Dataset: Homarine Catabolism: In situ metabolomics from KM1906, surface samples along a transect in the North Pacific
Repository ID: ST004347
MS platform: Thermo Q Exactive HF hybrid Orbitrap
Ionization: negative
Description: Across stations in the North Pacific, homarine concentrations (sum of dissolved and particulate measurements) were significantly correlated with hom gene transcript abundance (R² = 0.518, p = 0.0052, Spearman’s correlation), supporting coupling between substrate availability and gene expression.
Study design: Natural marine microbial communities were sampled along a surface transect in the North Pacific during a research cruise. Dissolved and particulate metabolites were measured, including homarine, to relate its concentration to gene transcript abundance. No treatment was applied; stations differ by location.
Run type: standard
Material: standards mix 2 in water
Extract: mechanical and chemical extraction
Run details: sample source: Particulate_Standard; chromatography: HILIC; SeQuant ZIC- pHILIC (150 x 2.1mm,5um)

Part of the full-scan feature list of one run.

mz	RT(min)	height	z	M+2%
210.972	14.20	3.4e5	-	-
287.953	14.20	2.8e5	-	-
98.963	14.20	2.0e5	-	-
253.914	14.20	1.7e5	-	-
254.911	14.20	1.7e5	-	-
452.877	14.20	1.5e5	-	-
374.899	14.20	1.2e5	-	-
96.056	14.20	5.8e4	-	-
366.927	14.22	3.3e5	1	-
200.986	14.22	2.2e5	-	-
260.873	14.22	1.3e5	-	-
272.922	14.22	1.3e5	-	-
426.879	14.22	1.0e5	-	-
218.905	14.22	7.6e4	-	-
355.031	14.22	6.8e4	-	-
215.009	14.22	6.2e4	-	-
221.060	14.22	6.0e4	-	-
116.024	14.22	6.0e4	-	-
135.970	14.22	5.7e4	-	-
121.051	14.23	2.9e5	-	-
159.067	14.23	2.3e5	-	-
147.067	14.23	1.4e5	-	-
325.184	14.23	1.1e5	-	-
366.022	14.23	1.0e5	-	-
187.061	14.23	9.1e4	-	-
444.904	14.23	8.9e4	-	-
61.001	14.25	3.1e5	-	-
209.975	14.25	7.4e4	-	-
141.000	14.26	1.9e5	-	-
95.024	14.26	1.6e5	-	-
138.066	14.26	1.3e5	-	-
66.008	14.26	1.3e5	-	-
125.034	14.26	7.5e4	-	-
134.071	14.26	7.4e4	-	-
152.046	14.26	7.1e4	-	-
173.046	14.26	6.2e4	-	-
350.860	14.26	5.5e4	-	-
172.062	14.26	5.4e4	-	-
274.897	14.28	9.4e4	-	-
224.906	14.29	9.6e4	-	-
215.056	14.29	8.0e4	-	-
154.965	14.31	1.1e5	-	-
100.039	14.31	6.8e4	-	-
151.039	14.31	6.7e4	-	-
144.056	14.33	6.5e4	-	-
84.008	14.34	1.1e5	-	-
157.011	14.34	1.1e5	-	-
172.007	14.36	9.4e4	-	-
72.992	14.36	7.5e4	-	-
259.921	14.36	6.3e4	-	-
167.964	14.37	8.3e4	-	-
111.019	14.37	7.6e4	-	-
102.055	14.37	7.3e4	-	-
187.097	14.37	6.6e4	-	-
122.975	14.39	1.3e5	-	-
61.036	14.39	6.6e4	-	-
192.911	14.39	6.1e4	-	-
81.952	14.39	4.8e4	-	-
184.975	14.42	2.4e5	-	-
156.943	14.42	1.7e5	-	-
128.034	14.42	6.0e4	-	-
227.057	14.42	5.8e4	-	-
116.933	14.42	5.1e4	-	-
74.023	14.44	9.0e4	-	-
114.935	14.44	8.3e4	-	-
188.947	14.45	2.2e5	-	-
458.840	14.45	9.8e4	-	-
61.027	14.45	7.2e4	-	-
339.904	14.45	6.9e4	-	-
215.083	14.45	6.0e4	-	-
93.972	14.47	2.5e5	-	-
149.008	14.47	7.3e4	-	-
144.974	14.47	6.1e4	-	-
139.937	14.47	5.6e4	-	-
420.855	14.47	5.2e4	-	-
294.912	14.48	7.1e4	-	-
94.962	14.48	4.7e4	-	-
61.017	14.50	1.7e5	-	-
228.940	14.50	9.7e4	-	-
212.239	14.50	6.6e4	-	-
212.235	14.52	9.5e4	-	-
219.050	14.52	4.7e4	-	-
145.051	14.53	2.2e5	-	-
337.907	14.53	8.9e4	-	-
227.067	14.53	8.5e4	-	-
370.868	14.53	8.0e4	-	-
293.891	14.53	7.4e4	-	-
473.283	14.55	5.8e4	-	-
189.040	14.57	2.9e5	-	-
63.961	14.57	5.4e4	-	-
119.975	14.58	1.3e5	-	-
129.018	14.60	1.5e5	-	-
87.008	14.61	1.8e5	-	-
94.996	14.61	4.6e4	-	-
173.008	14.63	1.8e5	-	-
373.971	14.63	6.6e4	-	-
293.997	14.64	1.7e5	-	-
147.029	14.64	1.2e5	-	-
151.039	14.64	8.0e4	-	-
157.086	14.66	7.1e4	-	-
187.061	14.66	6.9e4	-	-
227.057	14.66	5.5e4	-	-
325.184	14.66	5.1e4	-	-
85.028	14.67	2.0e5	-	-
195.991	14.67	7.5e4	-	-
135.035	14.67	7.1e4	-	-
112.998	14.69	9.5e4	-	-
149.046	14.69	6.0e4	-	-
283.630	14.69	5.6e4	-	-
187.097	14.69	5.6e4	-	-
61.000	14.71	2.9e5	-	-
227.201	14.71	8.9e4	-	-
111.055	14.71	8.1e4	-	-
162.066	14.71	7.3e4	-	-
173.082	14.71	6.1e4	-	-
61.036	14.71	5.7e4	-	-
227.070	14.72	1.2e5	-	-
371.974	14.72	1.1e5	-	-
370.869	14.72	8.0e4	-	-
135.970	14.72	5.0e4	-	-
212.015	14.75	1.0e5	-	-
214.081	14.78	4.2e5	-	-
175.024	14.78	2.2e5	-	-
311.902	14.78	7.7e4	-	-
221.060	14.78	6.9e4	-	-
338.989	14.80	3.1e5	-	-
91.021	14.80	3.0e5	-	-
366.927	14.80	1.0e5	-	-
337.897	14.80	6.5e4	-	-
203.056	14.80	5.9e4	-	-
102.055	14.80	5.8e4	-	-
102.027	14.80	5.6e4	-	-
199.007	14.80	5.5e4	-	-
380.862	14.82	6.8e4	-	-
283.630	14.82	5.8e4	-	-
313.931	14.83	1.5e5	-	-
125.034	14.83	1.1e5	-	-
420.855	14.83	8.9e4	-	-
208.934	14.83	8.6e4	-	-
78.958	14.83	8.4e4	-	-
111.019	14.83	7.1e4	-	-
72.992	14.83	6.9e4	-	-
90.009	14.83	6.6e4	-	-
161.045	14.83	6.0e4	-	-
234.872	14.85	2.7e5	-	-
82.029	14.85	2.5e5	-	-
236.870	14.85	1.9e5	-	-
86.024	14.85	1.6e5	-	-
63.961	14.85	5.1e4	-	-
91.029	14.86	4.2e5	-	-
145.051	14.86	3.0e5	-	-
92.024	14.86	2.7e5	-	-
136.051	14.86	2.6e5	-	-
163.062	14.86	2.4e5	-	-
65.997	14.86	2.1e5	-	-
150.066	14.86	1.9e5	-	-
114.018	14.86	1.5e5	-	-
122.035	14.86	1.4e5	-	-
95.024	14.86	1.4e5	-	-
157.051	14.86	1.4e5	-	-
111.055	14.86	1.2e5	-	-
189.077	14.86	1.2e5	-	-
147.067	14.86	1.1e5	-	-
187.061	14.86	8.9e4	-	-
173.082	14.86	8.1e4	-	-
137.035	14.86	7.5e4	-	-
177.077	14.86	6.8e4	-	-
390.833	14.88	1.2e5	-	-
171.102	14.88	9.4e4	-	-
186.933	14.88	6.2e4	-	-
93.018	14.88	4.6e4	-	-
242.872	14.89	1.9e5	-	-
115.039	14.89	1.5e5	-	-
317.848	14.89	1.2e5	-	-
148.112	14.89	1.0e5	-	-
306.857	14.89	9.2e4	-	-
146.096	14.89	6.0e4	-	-
314.858	14.91	7.9e4	-	-
158.892	14.91	7.5e4	-	-
144.975	14.91	6.8e4	-	-
259.022	14.91	5.0e4	-	-
174.954	14.93	3.2e5	-	-
310.855	14.93	1.0e5	-	-
325.184	14.93	9.8e4	-	-
309.856	14.93	9.7e4	-	-
135.035	14.93	7.6e4	-	-
102.027	14.93	7.4e4	-	-
212.239	14.93	7.0e4	-	-
215.009	14.93	5.7e4	-	-
238.870	14.94	3.2e5	-	-
318.848	14.94	2.1e5	-	-
384.834	14.94	7.9e4	-	-
428.837	14.94	6.4e4	-	-
387.833	14.96	1.3e5	-	-
66.008	14.96	1.1e5	-	-
320.850	14.96	1.1e5	-	-
156.894	14.96	1.1e5	-	-
312.849	14.96	9.9e4	-	-
144.056	14.96	5.3e4	-	-
100.039	14.96	4.8e4	-	-
100.984	14.97	3.5e5	-	-
316.847	14.97	1.8e5	-	-
239.871	14.97	1.7e5	-	-
159.893	14.97	1.2e5	-	-
237.871	14.99	3.0e5	-	-
436.858	14.99	1.3e5	-	-
162.893	14.99	1.3e5	-	-
160.892	14.99	1.2e5	-	-
315.848	15.00	1.7e5	-	-
205.035	15.00	8.1e4	-	-
389.833	15.02	7.7e4	-	-
338.895	15.03	5.8e4	-	-
158.892	15.03	5.5e4	-	-
312.857	15.05	1.2e5	-	-
314.848	15.05	1.0e5	-	-
136.947	15.05	7.0e4	-	-
638.031	15.07	1.2e5	-	-
114.935	15.07	1.1e5	-	-
280.903	15.07	9.1e4	-	-
124.021	15.07	5.5e4	-	-
147.066	15.07	5.1e4	-	-
72.008	15.08	5.1e4	-	-
117.018	15.10	3.2e5	-	-
287.953	15.10	7.1e4	-	-
135.035	15.10	6.0e4	-	-
161.008	15.10	5.9e4	-	-
496.824	15.10	5.9e4	-	-
135.970	15.10	5.7e4	-	-
61.017	15.11	1.6e5	-	-
215.082	15.11	8.6e4	-	-
311.169	15.11	8.4e4	-	-
337.907	15.11	6.4e4	-	-
143.914	15.11	5.8e4	-	-
161.045	15.11	5.6e4	-	-
184.985	15.11	5.4e4	-	-
211.912	15.13	1.2e5	-	-
112.998	15.13	5.7e4	-	-
140.977	15.13	4.8e4	-	-
227.066	15.14	1.1e5	-	-
259.022	15.14	4.8e4	-	-
380.862	15.16	9.8e4	-	-
348.903	15.16	6.3e4	-	-
216.921	15.16	6.1e4	-	-
206.163	15.17	6.6e4	-	-
157.086	15.17	6.0e4	-	-
176.894	15.17	5.7e4	-	-
129.091	15.19	1.9e5	-	-
208.934	15.19	6.0e4	-	-
111.019	15.20	7.6e4	-	-
61.017	15.22	2.2e5	-	-
186.078	15.22	9.1e4	-	-
159.011	15.22	5.9e4	-	-
74.023	15.22	5.6e4	-	-
398.873	15.24	1.0e5	-	-
337.898	15.25	6.1e4	-	-
259.921	15.25	5.9e4	-	-
134.046	15.27	5.7e4	-	-
215.009	15.27	5.1e4	-	-
61.001	15.28	2.6e5	-	-
145.051	15.28	1.9e5	-	-
300.904	15.28	5.3e4	-	-
97.039	15.28	4.7e4	-	-
124.050	15.30	7.8e4	-	-
297.917	15.30	6.5e4	-	-
220.936	15.31	7.9e4	-	-
157.011	15.33	1.1e5	-	-
135.941	15.33	6.7e4	-	-
138.970	15.33	4.7e4	-	-
235.121	15.36	6.1e4	-	-
116.982	15.38	1.4e5	-	-
473.282	15.39	5.5e4	-	-
129.018	15.41	9.1e4	-	-
337.898	15.41	7.0e4	-	-
151.039	15.47	1.0e5	-	-
99.044	15.47	7.3e4	-	-
280.903	15.47	7.2e4	-	-
143.107	15.52	3.0e5	-	-
143.070	15.52	5.6e4	-	-
206.163	15.52	5.2e4	-	-
135.035	15.53	7.8e4	-	-
352.858	15.53	7.3e4	-	-
227.201	15.53	7.0e4	-	-
157.086	15.53	6.0e4	-	-
92.024	15.55	2.8e5	-	-
68.013	15.55	2.7e5	-	-
120.056	15.55	2.4e5	-	-
157.051	15.55	2.1e5	-	-
107.024	15.55	1.8e5	-	-
123.055	15.55	1.7e5	-	-
133.051	15.55	1.6e5	-	-
110.035	15.55	1.2e5	-	-
147.067	15.55	1.0e5	-	-
97.039	15.55	9.4e4	-	-
138.066	15.55	9.2e4	-	-
242.176	15.55	5.9e4	-	-
121.051	15.56	2.4e5	-	-
136.051	15.56	2.2e5	-	-
131.035	15.56	2.2e5	-	-
105.045	15.56	1.9e5	-	-
130.040	15.56	1.8e5	-	-
118.040	15.56	1.8e5	-	-
159.067	15.56	1.5e5	-	-
90.009	15.56	1.0e5	-	-
274.880	15.58	2.0e5	-	-
144.056	15.58	1.2e5	-	-
162.066	15.58	1.1e5	-	-
186.078	15.58	1.0e5	-	-
174.961	15.58	9.6e4	-	-
186.933	15.58	7.6e4	-	-
172.062	15.58	6.6e4	-	-
212.132	15.59	1.3e5	-	-
161.045	15.59	7.6e4	-	-
362.050	15.59	7.0e4	-	-
141.000	15.61	2.5e5	-	-
176.895	15.61	7.7e4	-	-
293.176	15.61	6.7e4	-	-
82.029	15.62	2.2e5	-	-
81.045	15.62	1.5e5	-	-
189.077	15.62	1.2e5	-	-
111.055	15.62	1.0e5	-	-
149.046	15.62	9.4e4	-	-
123.901	15.62	6.6e4	-	-
93.016	15.62	6.3e4	-	-
72.008	15.62	5.8e4	-	-
514.834	15.62	5.7e4	-	-
112.998	15.62	5.6e4	-	-
92.049	15.64	2.7e5	-	-
311.902	15.64	7.6e4	-	-
143.070	15.64	7.0e4	-	-
65.013	15.65	2.5e5	-	-
148.051	15.65	2.4e5	-	-
122.035	15.65	2.3e5	-	-
66.008	15.65	2.0e5	-	-
108.019	15.65	2.0e5	-	-
65.997	15.65	1.4e5	-	-
187.061	15.65	1.0e5	-	-
146.071	15.65	8.0e4	-	-
111.019	15.65	7.6e4	-	-
74.023	15.65	7.3e4	-	-
212.235	15.65	6.4e4	-	-
406.902	15.65	5.2e4	-	-
196.903	15.67	2.8e5	-	-
192.911	15.69	3.4e5	-	-
235.121	15.69	7.3e4	-	-
199.007	15.69	7.0e4	-	-
238.870	15.70	6.1e4	-	-
63.961	15.70	5.3e4	-	-
78.958	15.72	9.3e4	-	-
206.163	15.72	5.9e4	-	-
359.880	15.73	6.3e4	-	-
196.909	15.75	1.1e5	-	-
72.992	15.75	7.8e4	-	-
100.039	15.75	7.0e4	-	-
293.891	15.75	5.9e4	-	-
259.921	15.76	7.8e4	-	-
94.029	15.76	5.0e4	-	-
350.860	15.78	4.0e5	-	-
214.081	15.78	3.7e5	-	-
163.062	15.78	2.1e5	-	-
171.066	15.78	1.5e5	-	-
177.077	15.78	1.1e5	-	-
240.871	15.78	7.2e4	-	-
201.077	15.78	6.7e4	-	-
221.060	15.81	5.2e4	-	-
283.630	15.83	6.0e4	-	-
351.860	15.84	1.2e5	-	-
420.855	15.84	8.1e4	-	-
370.868	15.84	7.9e4	-	-
98.955	15.84	7.2e4	-	-
111.936	15.84	7.1e4	-	-
187.097	15.84	6.1e4	-	-
99.044	15.84	5.9e4	-	-
270.889	15.86	1.4e5	-	-
118.926	15.86	1.1e5	-	-
338.895	15.86	5.9e4	-	-
208.934	15.86	5.7e4	-	-
99.925	15.87	1.5e5	-	-
117.927	15.89	3.8e5	-	-
215.009	15.89	6.5e4	-	-
186.933	15.92	8.1e4	-	-
135.970	15.92	5.7e4	-	-
61.001	15.94	2.9e5	-	-
93.008	15.94	9.7e4	-	-
138.066	15.94	8.0e4	-	-
220.936	15.94	6.6e4	-	-
158.016	15.94	5.4e4	-	-
358.880	15.95	2.0e5	-	-
137.035	15.95	7.1e4	-	-
160.051	15.95	6.8e4	-	-
161.045	15.97	5.8e4	-	-
100.039	15.97	4.9e4	-	-
211.911	15.98	1.1e5	-	-
237.124	15.98	1.0e5	-	-
119.975	16.00	7.2e4	-	-
61.017	16.01	9.9e4	-	-
99.008	16.01	6.0e4	-	-
212.016	16.04	1.1e5	-	-
146.024	16.04	7.1e4	-	-
128.071	16.06	1.6e5	-	-
227.060	16.06	1.1e5	-	-
